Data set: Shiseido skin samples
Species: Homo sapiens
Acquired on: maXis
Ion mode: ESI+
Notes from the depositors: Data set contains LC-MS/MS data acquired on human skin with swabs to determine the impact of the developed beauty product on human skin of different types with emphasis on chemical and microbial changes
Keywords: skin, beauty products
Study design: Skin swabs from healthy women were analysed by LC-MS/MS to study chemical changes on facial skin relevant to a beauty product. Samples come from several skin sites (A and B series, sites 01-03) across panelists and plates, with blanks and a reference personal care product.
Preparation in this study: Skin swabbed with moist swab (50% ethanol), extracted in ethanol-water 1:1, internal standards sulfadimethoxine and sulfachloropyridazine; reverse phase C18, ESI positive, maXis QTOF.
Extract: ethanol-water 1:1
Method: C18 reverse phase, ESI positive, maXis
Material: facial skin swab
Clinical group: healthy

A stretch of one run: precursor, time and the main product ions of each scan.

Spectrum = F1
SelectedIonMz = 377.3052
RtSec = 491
#mass|norm. int.
149.9448|3
193.0990|10
195.1207|13
242.0621|3
280.1027|17
340.8957|13
374.2836|2
377.3033|100
//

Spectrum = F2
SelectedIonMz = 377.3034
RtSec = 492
#mass|norm. int.
160.9777|16
244.8670|13
262.8602|17
268.9344|4
276.8739|13
316.8283|17
320.8541|11
351.8271|9
374.2392|11
377.3002|100
//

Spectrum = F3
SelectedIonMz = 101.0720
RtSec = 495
#mass|norm. int.
101.0718|100
101.1342|10
//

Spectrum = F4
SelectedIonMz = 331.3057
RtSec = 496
#mass|norm. int.
121.0664|16
177.1280|42
292.8565|22
295.2813|31
331.3033|100
//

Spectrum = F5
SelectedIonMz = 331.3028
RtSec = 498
#mass|norm. int.
127.8714|5
132.9879|30
163.9131|32
259.8596|17
288.8636|26
295.2840|34
329.2407|49
331.3045|100
//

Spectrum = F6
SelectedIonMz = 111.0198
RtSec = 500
#mass|norm. int.
97.0065|86
97.0292|65
98.0112|100
//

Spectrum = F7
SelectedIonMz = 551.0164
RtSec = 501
#mass|norm. int.
107.9702|25
191.1668|21
239.2359|33
305.1572|20
382.9647|19
413.2673|32
484.7534|32
495.3040|28
502.1535|16
516.9526|19
527.9858|28
529.0004|21
529.5070|20
537.0000|100
548.4650|48
548.7609|20
549.3680|25
549.4485|16
//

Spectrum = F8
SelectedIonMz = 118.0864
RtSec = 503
#mass|norm. int.
82.0151|29
118.0860|100
//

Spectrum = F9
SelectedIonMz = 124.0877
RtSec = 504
#mass|norm. int.
123.0928|15
123.9635|2
124.0382|2
124.0875|100
//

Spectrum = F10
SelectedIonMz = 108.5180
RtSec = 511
#mass|norm. int.
98.5106|100
//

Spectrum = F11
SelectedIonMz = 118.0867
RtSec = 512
#mass|norm. int.
118.0340|11
118.0859|100
118.1123|20
//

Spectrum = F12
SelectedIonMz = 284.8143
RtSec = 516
#mass|norm. int.
196.8620|22
222.8994|11
240.9221|100
262.8949|24
267.9008|24
269.1195|16
279.9126|28
283.2285|27
283.2803|34
//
